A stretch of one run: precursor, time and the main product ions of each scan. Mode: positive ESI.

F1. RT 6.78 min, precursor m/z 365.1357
m/z=365.134, I=100 | m/z=284.295, I=23 | m/z=330.317, I=21 | m/z=203.185, I=17 | m/z=211.061, I=17 | m/z=243.092, I=16 | m/z=214.044, I=15 | m/z=294.175, I=14 | m/z=202.106, I=12 | m/z=363.280, I=12

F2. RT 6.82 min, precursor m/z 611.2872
m/z=611.291, I=100 | m/z=538.256, I=51 | m/z=568.302, I=47 | m/z=567.294, I=38 | m/z=539.258, I=24 | m/z=565.290, I=16 | m/z=465.216, I=12 | m/z=326.127, I=12 | m/z=551.267, I=11 | m/z=496.582, I=11

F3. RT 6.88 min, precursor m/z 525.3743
m/z=525.380, I=100 | m/z=339.293, I=14 | m/z=449.204, I=13 | m/z=269.162, I=13 | m/z=474.957, I=13 | m/z=350.974, I=13 | m/z=523.367, I=12 | m/z=508.688, I=12 | m/z=442.225, I=10 | m/z=293.097, I=10

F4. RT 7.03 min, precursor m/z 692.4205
m/z=692.417, I=100 | m/z=380.250, I=31 | m/z=437.365, I=15 | m/z=575.490, I=14 | m/z=597.329, I=14 | m/z=214.089, I=12 | m/z=247.066, I=12 | m/z=689.313, I=12 | m/z=247.202, I=12 | m/z=361.696, I=12

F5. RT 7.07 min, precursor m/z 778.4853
m/z=184.074, I=100 | m/z=693.996, I=32 | m/z=321.199, I=20 | m/z=778.491, I=20 | m/z=674.437, I=18 | m/z=395.277, I=16 | m/z=461.286, I=15 | m/z=775.467, I=15 | m/z=677.661, I=14 | m/z=683.137, I=14

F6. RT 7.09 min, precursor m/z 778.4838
m/z=184.073, I=100 | m/z=674.439, I=40 | m/z=693.986, I=20 | m/z=528.104, I=12 | m/z=243.217, I=12 | m/z=428.719, I=11 | m/z=389.188, I=11 | m/z=225.053, I=10 | m/z=361.197, I=8 | m/z=321.205, I=8

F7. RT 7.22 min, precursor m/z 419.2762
m/z=419.272, I=100 | m/z=375.182, I=11 | m/z=357.177, I=10 | m/z=293.140, I=9 | m/z=185.133, I=9 | m/z=305.104, I=7 | m/z=400.235, I=7 | m/z=199.078, I=7 | m/z=292.133, I=6 | m/z=367.240, I=6

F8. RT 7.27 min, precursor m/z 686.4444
m/z=686.439, I=100 | m/z=184.071, I=48 | m/z=683.418, I=29 | m/z=385.336, I=29 | m/z=353.244, I=24 | m/z=266.205, I=19 | m/z=284.220, I=17 | m/z=224.133, I=17 | m/z=401.166, I=17 | m/z=285.231, I=17

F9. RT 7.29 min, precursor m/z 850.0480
m/z=807.998, I=100 | m/z=809.008, I=17 | m/z=847.518, I=14 | m/z=184.072, I=8 | m/z=848.506, I=6 | m/z=491.351, I=5 | m/z=385.349, I=5 | m/z=675.979, I=4 | m/z=823.228, I=4

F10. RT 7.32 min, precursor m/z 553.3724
m/z=553.373, I=100 | m/z=551.349, I=13 | m/z=282.837, I=7 | m/z=323.143, I=6 | m/z=303.110, I=5 | m/z=324.093, I=5 | m/z=365.155, I=5 | m/z=417.198, I=5 | m/z=368.328, I=4 | m/z=481.317, I=4

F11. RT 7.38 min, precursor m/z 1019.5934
m/z=299.051, I=100 | m/z=443.091, I=82 | m/z=183.006, I=54 | m/z=317.063, I=44 | m/z=243.024, I=33 | m/z=183.063, I=30 | m/z=281.036, I=23 | m/z=646.842, I=22 | m/z=207.011, I=21 | m/z=380.316, I=20

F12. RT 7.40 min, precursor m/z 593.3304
m/z=593.330, I=100 | m/z=233.014, I=10 | m/z=217.081, I=9 | m/z=457.054, I=9 | m/z=514.994, I=8 | m/z=357.203, I=8 | m/z=507.293, I=8 | m/z=526.301, I=7 | m/z=493.330, I=7 | m/z=330.213, I=7

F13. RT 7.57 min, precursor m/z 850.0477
m/z=807.996, I=100 | m/z=184.071, I=26 | m/z=808.995, I=14 | m/z=758.445, I=5 | m/z=808.519, I=4 | m/z=183.145, I=4

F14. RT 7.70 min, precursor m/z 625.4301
m/z=427.358, I=100 | m/z=381.354, I=71 | m/z=399.363, I=60 | m/z=409.346, I=55 | m/z=428.360, I=33 | m/z=400.367, I=24 | m/z=382.354, I=20 | m/z=410.350, I=17 | m/z=273.186, I=12 | m/z=287.201, I=12

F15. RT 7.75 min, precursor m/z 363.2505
m/z=363.251, I=100 | m/z=333.229, I=19 | m/z=261.154, I=18 | m/z=196.138, I=18 | m/z=303.184, I=14 | m/z=251.048, I=12 | m/z=311.194, I=12 | m/z=299.123, I=11 | m/z=328.279, I=10 | m/z=280.098, I=10

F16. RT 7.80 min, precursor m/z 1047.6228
m/z=299.051, I=100 | m/z=183.006, I=71 | m/z=443.096, I=70 | m/z=317.079, I=34 | m/z=225.016, I=27 | m/z=1045.544, I=27 | m/z=300.055, I=24 | m/z=1043.574, I=22 | m/z=263.037, I=22 | m/z=377.072, I=18

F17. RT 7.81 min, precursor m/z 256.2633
m/z=256.265, I=100 | m/z=200.211, I=7

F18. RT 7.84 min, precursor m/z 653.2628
m/z=579.223, I=100 | m/z=580.223, I=41 | m/z=594.245, I=40 | m/z=653.255, I=40 | m/z=621.231, I=39 | m/z=517.224, I=19 | m/z=595.257, I=18 | m/z=622.242, I=17 | m/z=479.200, I=14 | m/z=561.212, I=13

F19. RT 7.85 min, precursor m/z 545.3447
m/z=545.344, I=100 | m/z=527.332, I=10 | m/z=528.329, I=9 | m/z=310.311, I=7 | m/z=295.156, I=6 | m/z=374.095, I=5 | m/z=543.458, I=5 | m/z=215.143, I=5 | m/z=308.160, I=5 | m/z=365.253, I=4

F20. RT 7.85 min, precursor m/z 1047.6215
m/z=537.356, I=100 | m/z=299.052, I=72 | m/z=443.093, I=70 | m/z=317.065, I=47 | m/z=455.363, I=26 | m/z=538.361, I=25 | m/z=409.347, I=21 | m/z=437.337, I=19 | m/z=282.047, I=18 | m/z=477.331, I=17

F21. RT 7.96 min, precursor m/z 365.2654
m/z=365.265, I=100 | m/z=199.970, I=27 | m/z=218.978, I=18 | m/z=284.285, I=16 | m/z=232.143, I=13 | m/z=228.049, I=11 | m/z=295.175, I=11 | m/z=318.241, I=11 | m/z=264.137, I=11 | m/z=351.258, I=9

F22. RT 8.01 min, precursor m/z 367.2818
m/z=367.277, I=100 | m/z=191.073, I=70 | m/z=266.292, I=65 | m/z=284.294, I=51 | m/z=285.309, I=51 | m/z=222.188, I=50 | m/z=301.040, I=49 | m/z=279.244, I=40 | m/z=365.290, I=35 | m/z=279.147, I=34

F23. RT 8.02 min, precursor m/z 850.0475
m/z=807.999, I=100 | m/z=184.074, I=16 | m/z=809.000, I=16 | m/z=847.507, I=7 | m/z=300.257, I=5 | m/z=314.275, I=4 | m/z=503.342, I=4 | m/z=847.563, I=4 | m/z=509.275, I=4

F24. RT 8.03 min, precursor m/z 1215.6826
m/z=625.266, I=100 | m/z=626.266, I=46 | m/z=627.271, I=11

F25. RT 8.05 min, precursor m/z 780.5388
m/z=467.377, I=100 | m/z=589.483, I=61 | m/z=630.410, I=41 | m/z=468.372, I=32 | m/z=313.271, I=29 | m/z=184.073, I=25 | m/z=392.185, I=19 | m/z=631.420, I=17 | m/z=590.478, I=16 | m/z=571.479, I=13

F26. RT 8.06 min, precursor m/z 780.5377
m/z=467.370, I=100 | m/z=630.411, I=77 | m/z=589.481, I=73 | m/z=184.071, I=65 | m/z=468.376, I=44 | m/z=507.409, I=42 | m/z=590.492, I=39 | m/z=313.277, I=32 | m/z=693.990, I=27 | m/z=521.429, I=27

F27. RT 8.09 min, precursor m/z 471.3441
m/z=368.355, I=100 | m/z=471.341, I=44 | m/z=369.352, I=27 | m/z=311.291, I=26 | m/z=221.149, I=19 | m/z=199.149, I=16 | m/z=469.448, I=16 | m/z=232.172, I=15 | m/z=221.136, I=15 | m/z=329.342, I=15

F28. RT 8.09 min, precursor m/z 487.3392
m/z=487.338, I=100 | m/z=217.156, I=19 | m/z=469.335, I=14 | m/z=289.133, I=13 | m/z=195.067, I=12 | m/z=205.163, I=10 | m/z=189.049, I=8 | m/z=425.330, I=7 | m/z=203.135, I=7 | m/z=414.211, I=7

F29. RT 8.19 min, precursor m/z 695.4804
m/z=523.469, I=100 | m/z=524.476, I=56 | m/z=693.445, I=38 | m/z=184.077, I=15 | m/z=692.438, I=11 | m/z=500.291, I=10 | m/z=299.260, I=8 | m/z=665.473, I=7 | m/z=525.482, I=7 | m/z=424.721, I=6

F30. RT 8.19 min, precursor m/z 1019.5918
m/z=299.053, I=100 | m/z=443.096, I=55 | m/z=183.004, I=28 | m/z=263.034, I=25 | m/z=317.063, I=25 | m/z=281.042, I=20 | m/z=592.536, I=19 | m/z=300.060, I=18 | m/z=407.069, I=16 | m/z=590.522, I=15

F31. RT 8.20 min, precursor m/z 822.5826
m/z=184.073, I=100 | m/z=185.075, I=6 | m/z=395.268, I=6 | m/z=763.530, I=5 | m/z=546.437, I=5 | m/z=650.425, I=5 | m/z=506.335, I=5 | m/z=193.084, I=5 | m/z=243.174, I=4 | m/z=529.390, I=4

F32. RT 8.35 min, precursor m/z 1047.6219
m/z=299.051, I=100 | m/z=443.095, I=69 | m/z=317.064, I=40 | m/z=593.271, I=30 | m/z=263.030, I=23 | m/z=183.003, I=22 | m/z=281.049, I=19 | m/z=1045.614, I=17 | m/z=429.365, I=14 | m/z=1043.575, I=14

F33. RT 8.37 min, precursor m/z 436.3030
m/z=436.299, I=100 | m/z=191.180, I=34 | m/z=255.206, I=22 | m/z=189.159, I=19 | m/z=205.197, I=18 | m/z=203.180, I=18 | m/z=201.161, I=16 | m/z=221.154, I=15 | m/z=199.146, I=13 | m/z=175.147, I=13

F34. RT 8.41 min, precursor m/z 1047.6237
m/z=299.053, I=100 | m/z=443.092, I=45 | m/z=263.032, I=30 | m/z=225.016, I=25 | m/z=183.003, I=19 | m/z=281.046, I=15 | m/z=621.260, I=9 | m/z=317.068, I=9 | m/z=259.096, I=7 | m/z=245.051, I=7

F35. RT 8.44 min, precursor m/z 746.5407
m/z=260.237, I=100 | m/z=272.256, I=76 | m/z=231.214, I=48 | m/z=576.517, I=46 | m/z=575.505, I=40 | m/z=276.234, I=37 | m/z=261.220, I=37 | m/z=278.241, I=33 | m/z=194.997, I=30 | m/z=577.514, I=30

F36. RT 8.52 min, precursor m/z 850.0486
m/z=808.000, I=100 | m/z=808.996, I=23 | m/z=848.465, I=15 | m/z=184.073, I=12 | m/z=847.461, I=10 | m/z=848.533, I=7 | m/z=810.013, I=7 | m/z=808.082, I=6 | m/z=848.035, I=6 | m/z=675.985, I=5

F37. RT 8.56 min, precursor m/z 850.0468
m/z=808.001, I=100 | m/z=808.996, I=22 | m/z=675.980, I=10 | m/z=739.459, I=8 | m/z=299.255, I=7 | m/z=184.077, I=7 | m/z=523.464, I=7 | m/z=847.472, I=7 | m/z=809.360, I=6 | m/z=847.514, I=6

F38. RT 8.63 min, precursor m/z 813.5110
m/z=813.514, I=100 | m/z=184.074, I=18 | m/z=519.292, I=7 | m/z=535.286, I=4 | m/z=520.293, I=3 | m/z=524.463, I=2 | m/z=186.076, I=2 | m/z=260.136, I=2 | m/z=321.237, I=2 | m/z=335.232, I=2

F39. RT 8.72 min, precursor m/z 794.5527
m/z=184.073, I=100 | m/z=589.481, I=11 | m/z=780.553, I=10 | m/z=467.376, I=10 | m/z=590.487, I=6 | m/z=630.415, I=5

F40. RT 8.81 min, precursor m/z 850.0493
m/z=808.000, I=100 | m/z=808.995, I=19 | m/z=667.484, I=12 | m/z=184.072, I=10 | m/z=481.389, I=5 | m/z=847.534, I=5 | m/z=791.490, I=5

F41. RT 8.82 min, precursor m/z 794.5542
m/z=184.073, I=100 | m/z=467.374, I=27 | m/z=589.487, I=11 | m/z=780.559, I=10 | m/z=468.373, I=6 | m/z=611.462, I=5 | m/z=735.453, I=4 | m/z=590.494, I=4

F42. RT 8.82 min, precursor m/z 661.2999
m/z=575.263, I=100 | m/z=515.241, I=78 | m/z=473.229, I=54 | m/z=547.269, I=38 | m/z=661.295, I=37 | m/z=487.250, I=28 | m/z=577.272, I=26 | m/z=516.262, I=25 | m/z=531.228, I=22 | m/z=601.264, I=21

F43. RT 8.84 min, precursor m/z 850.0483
m/z=808.003, I=100 | m/z=809.000, I=19 | m/z=850.039, I=16 | m/z=847.566, I=13 | m/z=791.474, I=9 | m/z=847.624, I=7 | m/z=668.508, I=6 | m/z=590.472, I=6 | m/z=678.475, I=5 | m/z=184.074, I=5

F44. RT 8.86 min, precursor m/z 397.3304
m/z=397.329, I=100 | m/z=311.240, I=22 | m/z=395.246, I=18 | m/z=263.095, I=17 | m/z=241.197, I=16 | m/z=200.143, I=15 | m/z=296.107, I=15 | m/z=383.336, I=14 | m/z=213.164, I=12 | m/z=275.793, I=12

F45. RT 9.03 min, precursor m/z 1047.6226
m/z=309.278, I=100 | m/z=443.092, I=81 | m/z=299.052, I=77 | m/z=607.283, I=56 | m/z=317.061, I=37 | m/z=281.041, I=27 | m/z=608.301, I=27 | m/z=407.071, I=25 | m/z=225.016, I=24 | m/z=300.064, I=20

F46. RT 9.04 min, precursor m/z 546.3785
m/z=546.375, I=100 | m/z=434.249, I=54 | m/z=544.365, I=21 | m/z=543.462, I=21 | m/z=489.315, I=16 | m/z=183.066, I=13 | m/z=377.186, I=13 | m/z=349.205, I=10 | m/z=432.242, I=10 | m/z=165.055, I=8

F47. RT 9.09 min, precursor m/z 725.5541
m/z=723.499, I=100 | m/z=725.551, I=76 | m/z=327.289, I=13 | m/z=551.506, I=10 | m/z=366.197, I=8 | m/z=379.246, I=7 | m/z=651.453, I=7 | m/z=589.491, I=7 | m/z=489.355, I=7 | m/z=433.368, I=6

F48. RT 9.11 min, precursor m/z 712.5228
m/z=523.472, I=100 | m/z=260.236, I=41 | m/z=524.475, I=33 | m/z=261.244, I=16 | m/z=299.259, I=12 | m/z=575.505, I=11 | m/z=306.169, I=10 | m/z=514.459, I=10 | m/z=278.246, I=7 | m/z=248.237, I=7

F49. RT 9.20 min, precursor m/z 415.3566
m/z=415.361, I=100 | m/z=397.349, I=48 | m/z=379.333, I=35 | m/z=215.179, I=20 | m/z=213.165, I=17 | m/z=257.187, I=17 | m/z=189.127, I=14 | m/z=201.173, I=12 | m/z=175.114, I=12 | m/z=380.330, I=11

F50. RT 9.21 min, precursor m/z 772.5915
m/z=184.074, I=100 | m/z=300.288, I=63 | m/z=275.238, I=34 | m/z=292.262, I=33 | m/z=574.518, I=29 | m/z=257.226, I=22 | m/z=274.255, I=21 | m/z=282.280, I=15 | m/z=575.526, I=14 | m/z=280.262, I=14

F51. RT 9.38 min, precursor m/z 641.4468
m/z=477.318, I=100 | m/z=478.325, I=26 | m/z=641.449, I=15 | m/z=335.195, I=15 | m/z=303.104, I=14 | m/z=263.127, I=14 | m/z=201.032, I=13 | m/z=281.139, I=13 | m/z=235.140, I=12 | m/z=317.186, I=8

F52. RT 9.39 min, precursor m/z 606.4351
m/z=276.160, I=100 | m/z=606.433, I=60 | m/z=434.294, I=42 | m/z=336.182, I=41 | m/z=322.161, I=37 | m/z=547.265, I=32 | m/z=494.303, I=27 | m/z=277.165, I=26 | m/z=217.122, I=26 | m/z=235.136, I=25

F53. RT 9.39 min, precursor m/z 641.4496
m/z=477.323, I=100 | m/z=478.321, I=34 | m/z=201.030, I=33 | m/z=336.203, I=22 | m/z=317.186, I=18 | m/z=639.410, I=17 | m/z=235.122, I=17 | m/z=479.322, I=16 | m/z=639.507, I=16 | m/z=281.132, I=15

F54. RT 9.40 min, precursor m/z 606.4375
m/z=276.158, I=100 | m/z=258.151, I=76 | m/z=322.165, I=60 | m/z=434.286, I=50 | m/z=336.182, I=43 | m/z=235.132, I=37 | m/z=606.430, I=36 | m/z=217.123, I=35 | m/z=190.124, I=22 | m/z=337.181, I=21

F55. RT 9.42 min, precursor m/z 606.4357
m/z=276.160, I=100 | m/z=434.289, I=67 | m/z=336.180, I=62 | m/z=322.164, I=48 | m/z=258.150, I=34 | m/z=217.125, I=32 | m/z=494.311, I=24 | m/z=277.162, I=21 | m/z=364.171, I=20 | m/z=606.443, I=19

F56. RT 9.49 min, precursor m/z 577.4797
m/z=577.481, I=100 | m/z=493.423, I=10 | m/z=466.244, I=9 | m/z=465.245, I=9 | m/z=338.110, I=9 | m/z=429.364, I=7 | m/z=197.128, I=7 | m/z=337.126, I=6 | m/z=233.114, I=6 | m/z=209.069, I=5

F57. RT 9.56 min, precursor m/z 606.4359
m/z=322.166, I=100 | m/z=434.291, I=33 | m/z=276.160, I=31 | m/z=304.155, I=31 | m/z=323.167, I=17 | m/z=546.411, I=11 | m/z=258.147, I=10 | m/z=305.158, I=10 | m/z=262.146, I=6 | m/z=388.284, I=6

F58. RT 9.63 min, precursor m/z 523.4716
m/z=250.145, I=100 | m/z=191.106, I=50 | m/z=251.148, I=49 | m/z=523.473, I=40 | m/z=209.115, I=24 | m/z=520.397, I=24 | m/z=408.277, I=24 | m/z=521.410, I=24 | m/z=278.142, I=24 | m/z=232.137, I=22

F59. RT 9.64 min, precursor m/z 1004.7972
m/z=309.279, I=100 | m/z=310.281, I=26 | m/z=1004.797, I=11 | m/z=353.300, I=4

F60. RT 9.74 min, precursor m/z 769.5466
m/z=769.539, I=100 | m/z=421.258, I=61 | m/z=334.170, I=54 | m/z=332.149, I=51 | m/z=184.073, I=38 | m/z=523.469, I=38 | m/z=430.298, I=36 | m/z=767.576, I=26 | m/z=352.172, I=26 | m/z=316.157, I=22

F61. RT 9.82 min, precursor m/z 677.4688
m/z=345.180, I=100 | m/z=677.464, I=98 | m/z=551.321, I=74 | m/z=453.215, I=68 | m/z=675.515, I=39 | m/z=327.078, I=38 | m/z=552.331, I=36 | m/z=439.211, I=30 | m/z=273.199, I=28 | m/z=675.486, I=28

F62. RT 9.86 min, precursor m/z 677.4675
m/z=677.472, I=100 | m/z=551.327, I=94 | m/z=345.181, I=88 | m/z=565.344, I=63 | m/z=453.220, I=54 | m/z=552.327, I=47 | m/z=439.205, I=45 | m/z=327.081, I=38 | m/z=675.496, I=35 | m/z=579.361, I=32

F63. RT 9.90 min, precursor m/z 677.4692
m/z=551.329, I=100 | m/z=677.474, I=79 | m/z=421.267, I=65 | m/z=552.336, I=58 | m/z=566.348, I=49 | m/z=439.205, I=48 | m/z=453.221, I=43 | m/z=675.503, I=43 | m/z=577.522, I=39 | m/z=579.352, I=34

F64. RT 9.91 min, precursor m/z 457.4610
m/z=403.427, I=100 | m/z=404.433, I=34 | m/z=347.370, I=20 | m/z=203.108, I=13 | m/z=217.119, I=12 | m/z=236.246, I=11 | m/z=319.348, I=11 | m/z=199.143, I=11 | m/z=353.154, I=11 | m/z=250.224, I=11

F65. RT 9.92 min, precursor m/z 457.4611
m/z=403.432, I=100 | m/z=404.428, I=26 | m/z=333.352, I=18 | m/z=319.344, I=14 | m/z=205.123, I=11 | m/z=455.341, I=11 | m/z=228.123, I=11 | m/z=224.246, I=10 | m/z=264.271, I=10 | m/z=410.328, I=10

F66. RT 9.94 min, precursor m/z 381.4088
m/z=298.309, I=100 | m/z=299.312, I=22 | m/z=199.964, I=9 | m/z=229.052, I=6

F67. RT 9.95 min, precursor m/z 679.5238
m/z=391.259, I=100 | m/z=551.332, I=29 | m/z=677.464, I=24 | m/z=679.517, I=22 | m/z=521.389, I=21 | m/z=552.327, I=20 | m/z=327.078, I=20 | m/z=279.133, I=19 | m/z=453.218, I=19 | m/z=392.263, I=18

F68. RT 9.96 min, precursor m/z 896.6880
m/z=896.683, I=100 | m/z=283.260, I=15 | m/z=284.264, I=14 | m/z=310.283, I=13 | m/z=285.265, I=11 | m/z=309.286, I=8 | m/z=311.287, I=7 | m/z=523.469, I=6 | m/z=894.790, I=6 | m/z=529.374, I=6

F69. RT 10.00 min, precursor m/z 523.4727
m/z=523.472, I=100 | m/z=521.463, I=43 | m/z=279.130, I=20 | m/z=475.988, I=19 | m/z=215.144, I=19 | m/z=246.242, I=19 | m/z=220.103, I=16 | m/z=179.070, I=16 | m/z=466.402, I=15 | m/z=203.108, I=15

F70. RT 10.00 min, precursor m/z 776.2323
m/z=355.070, I=100 | m/z=299.062, I=48 | m/z=359.029, I=36 | m/z=356.071, I=32 | m/z=223.063, I=23 | m/z=285.011, I=21 | m/z=357.067, I=19 | m/z=341.018, I=19 | m/z=429.088, I=15 | m/z=360.029, I=12

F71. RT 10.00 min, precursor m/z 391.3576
m/z=225.049, I=100 | m/z=223.061, I=95 | m/z=251.206, I=87 | m/z=209.156, I=76 | m/z=195.137, I=72 | m/z=389.247, I=69 | m/z=307.261, I=55 | m/z=268.189, I=50 | m/z=226.042, I=46 | m/z=181.124, I=45

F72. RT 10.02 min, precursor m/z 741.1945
m/z=299.061, I=100 | m/z=359.027, I=92 | m/z=262.251, I=77 | m/z=341.016, I=69 | m/z=239.052, I=57 | m/z=739.451, I=44 | m/z=239.095, I=31 | m/z=198.975, I=29 | m/z=678.481, I=27 | m/z=355.071, I=25

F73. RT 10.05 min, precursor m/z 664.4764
m/z=664.478, I=100 | m/z=552.353, I=83 | m/z=492.331, I=16 | m/z=553.360, I=15 | m/z=219.172, I=14 | m/z=380.208, I=13 | m/z=440.227, I=12 | m/z=278.139, I=11 | m/z=436.271, I=8 | m/z=662.495, I=7

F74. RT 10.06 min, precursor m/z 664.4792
m/z=664.479, I=100 | m/z=552.350, I=73 | m/z=662.500, I=27 | m/z=492.329, I=20 | m/z=440.236, I=17 | m/z=553.360, I=16 | m/z=219.175, I=12 | m/z=278.134, I=11 | m/z=245.098, I=8 | m/z=334.201, I=7

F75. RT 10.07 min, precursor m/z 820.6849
m/z=283.263, I=100 | m/z=284.267, I=21 | m/z=817.562, I=8 | m/z=406.179, I=5 | m/z=761.516, I=5 | m/z=283.120, I=5 | m/z=818.569, I=5 | m/z=265.108, I=4

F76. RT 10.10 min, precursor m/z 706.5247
m/z=706.525, I=100 | m/z=594.404, I=39 | m/z=595.403, I=20 | m/z=691.482, I=15 | m/z=482.278, I=14 | m/z=563.503, I=14 | m/z=548.391, I=13 | m/z=703.507, I=11 | m/z=294.281, I=9 | m/z=418.256, I=8

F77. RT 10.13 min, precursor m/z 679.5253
m/z=391.260, I=100 | m/z=465.335, I=70 | m/z=392.267, I=54 | m/z=679.527, I=40 | m/z=335.200, I=38 | m/z=595.471, I=35 | m/z=551.331, I=32 | m/z=353.206, I=32 | m/z=677.478, I=31 | m/z=279.134, I=29

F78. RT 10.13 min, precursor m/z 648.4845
m/z=378.228, I=100 | m/z=286.145, I=81 | m/z=177.089, I=62 | m/z=193.120, I=48 | m/z=265.175, I=42 | m/z=309.207, I=42 | m/z=322.163, I=27 | m/z=304.153, I=26 | m/z=337.235, I=26 | m/z=360.214, I=25

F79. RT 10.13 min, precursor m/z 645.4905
m/z=337.232, I=100 | m/z=177.089, I=84 | m/z=286.145, I=80 | m/z=309.203, I=60 | m/z=265.179, I=50 | m/z=201.031, I=50 | m/z=378.229, I=48 | m/z=193.116, I=44 | m/z=406.226, I=30 | m/z=178.092, I=26

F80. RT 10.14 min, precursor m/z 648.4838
m/z=286.143, I=100 | m/z=378.228, I=93 | m/z=177.089, I=47 | m/z=406.217, I=42 | m/z=193.123, I=34 | m/z=304.157, I=33 | m/z=434.285, I=32 | m/z=490.356, I=28 | m/z=265.176, I=26 | m/z=379.230, I=26

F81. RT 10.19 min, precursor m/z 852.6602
m/z=852.662, I=100 | m/z=807.999, I=53 | m/z=808.997, I=12 | m/z=849.569, I=5 | m/z=283.267, I=5 | m/z=284.267, I=4 | m/z=810.004, I=4 | m/z=362.166, I=4 | m/z=850.576, I=4 | m/z=355.069, I=3

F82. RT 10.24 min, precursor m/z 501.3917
m/z=469.367, I=100 | m/z=501.394, I=55 | m/z=470.371, I=30 | m/z=471.363, I=9 | m/z=175.161, I=7 | m/z=234.216, I=6 | m/z=345.355, I=6 | m/z=499.418, I=5 | m/z=209.190, I=5 | m/z=470.447, I=5

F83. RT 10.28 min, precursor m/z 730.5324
m/z=239.091, I=100 | m/z=730.523, I=86 | m/z=391.282, I=52 | m/z=294.133, I=44 | m/z=477.316, I=40 | m/z=237.076, I=18 | m/z=266.138, I=14 | m/z=417.297, I=12 | m/z=392.282, I=11 | m/z=673.469, I=11

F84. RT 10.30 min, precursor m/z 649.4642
m/z=649.463, I=100 | m/z=647.445, I=31 | m/z=537.340, I=12 | m/z=213.075, I=11 | m/z=538.342, I=8 | m/z=590.450, I=3 | m/z=589.454, I=3 | m/z=535.323, I=3 | m/z=261.219, I=2 | m/z=425.212, I=2

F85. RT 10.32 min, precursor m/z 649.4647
m/z=649.464, I=100 | m/z=647.449, I=32 | m/z=537.340, I=27 | m/z=213.074, I=15 | m/z=535.325, I=13 | m/z=589.446, I=12 | m/z=294.132, I=8 | m/z=590.449, I=7 | m/z=214.079, I=7 | m/z=538.341, I=6

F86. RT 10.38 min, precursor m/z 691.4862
m/z=691.483, I=100 | m/z=565.342, I=88 | m/z=453.218, I=49 | m/z=523.470, I=33 | m/z=439.200, I=30 | m/z=566.349, I=29 | m/z=327.081, I=24 | m/z=579.357, I=22 | m/z=551.329, I=22 | m/z=454.217, I=20

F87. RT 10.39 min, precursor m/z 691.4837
m/z=565.344, I=100 | m/z=691.484, I=89 | m/z=523.468, I=46 | m/z=439.207, I=41 | m/z=579.360, I=40 | m/z=327.078, I=31 | m/z=566.344, I=29 | m/z=453.218, I=22 | m/z=575.498, I=21 | m/z=689.524, I=17

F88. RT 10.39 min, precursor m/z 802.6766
m/z=283.263, I=100 | m/z=309.277, I=81 | m/z=284.267, I=18 | m/z=310.282, I=13

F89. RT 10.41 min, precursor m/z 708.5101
m/z=523.471, I=100 | m/z=691.483, I=73 | m/z=706.522, I=36 | m/z=692.489, I=27 | m/z=565.349, I=17 | m/z=453.218, I=16 | m/z=566.343, I=14 | m/z=693.486, I=10 | m/z=439.205, I=10 | m/z=579.357, I=7

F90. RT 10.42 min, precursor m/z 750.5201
m/z=691.487, I=100 | m/z=692.485, I=59 | m/z=565.342, I=45 | m/z=747.504, I=32 | m/z=251.092, I=28 | m/z=748.506, I=28 | m/z=693.482, I=19 | m/z=453.212, I=16 | m/z=579.361, I=14 | m/z=750.521, I=13

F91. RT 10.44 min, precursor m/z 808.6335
m/z=808.632, I=100 | m/z=310.282, I=5 | m/z=184.073, I=5 | m/z=437.348, I=4 | m/z=692.481, I=3 | m/z=463.291, I=3 | m/z=740.453, I=3 | m/z=284.266, I=3 | m/z=312.294, I=3 | m/z=805.597, I=2

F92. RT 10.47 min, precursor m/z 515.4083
m/z=515.408, I=100 | m/z=483.380, I=83 | m/z=484.382, I=23

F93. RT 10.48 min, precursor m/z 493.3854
m/z=381.260, I=100 | m/z=493.388, I=65 | m/z=269.134, I=19 | m/z=382.263, I=17 | m/z=270.142, I=12 | m/z=223.140, I=8 | m/z=428.322, I=6 | m/z=321.325, I=5 | m/z=303.319, I=5 | m/z=222.078, I=5

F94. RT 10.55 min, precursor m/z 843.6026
m/z=843.606, I=100 | m/z=783.588, I=32 | m/z=784.595, I=18 | m/z=761.597, I=13 | m/z=217.103, I=12 | m/z=841.602, I=9 | m/z=339.105, I=9 | m/z=259.219, I=7 | m/z=340.114, I=7 | m/z=662.612, I=7

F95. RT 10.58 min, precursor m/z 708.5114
m/z=691.484, I=100 | m/z=565.347, I=51 | m/z=523.471, I=47 | m/z=692.489, I=43 | m/z=706.528, I=37 | m/z=693.492, I=23 | m/z=566.349, I=23 | m/z=453.220, I=21 | m/z=579.358, I=15 | m/z=594.397, I=10

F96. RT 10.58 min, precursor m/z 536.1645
m/z=299.060, I=100 | m/z=281.049, I=31 | m/z=300.065, I=28 | m/z=282.276, I=25 | m/z=344.977, I=24 | m/z=282.051, I=18 | m/z=359.034, I=16 | m/z=326.968, I=14 | m/z=415.037, I=14 | m/z=283.045, I=13

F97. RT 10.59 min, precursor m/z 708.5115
m/z=691.484, I=100 | m/z=565.343, I=43 | m/z=692.489, I=39 | m/z=523.471, I=27 | m/z=579.358, I=18 | m/z=693.492, I=16 | m/z=706.523, I=16 | m/z=566.349, I=16 | m/z=327.074, I=12 | m/z=453.219, I=9

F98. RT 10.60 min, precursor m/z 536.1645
m/z=299.061, I=100 | m/z=300.062, I=46 | m/z=281.048, I=34 | m/z=282.279, I=30 | m/z=415.039, I=28 | m/z=281.292, I=21 | m/z=534.500, I=18 | m/z=341.025, I=18 | m/z=239.094, I=18 | m/z=301.057, I=16

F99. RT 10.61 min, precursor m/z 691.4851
m/z=565.346, I=100 | m/z=691.483, I=99 | m/z=453.220, I=59 | m/z=439.203, I=42 | m/z=566.349, I=38 | m/z=579.357, I=37 | m/z=327.079, I=37 | m/z=523.468, I=28 | m/z=580.367, I=19 | m/z=689.530, I=18

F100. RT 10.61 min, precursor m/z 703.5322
m/z=337.234, I=100 | m/z=177.090, I=55 | m/z=265.179, I=54 | m/z=497.380, I=33 | m/z=453.220, I=33 | m/z=550.413, I=27 | m/z=565.349, I=25 | m/z=426.325, I=24 | m/z=261.130, I=22 | m/z=266.179, I=21

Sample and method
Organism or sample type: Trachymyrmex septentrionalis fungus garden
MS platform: maXis
Method: C18 reversed phase, ESI, maXis Q-TOF
Material: fungus garden
Extract: dichloromethane/methanol
Study: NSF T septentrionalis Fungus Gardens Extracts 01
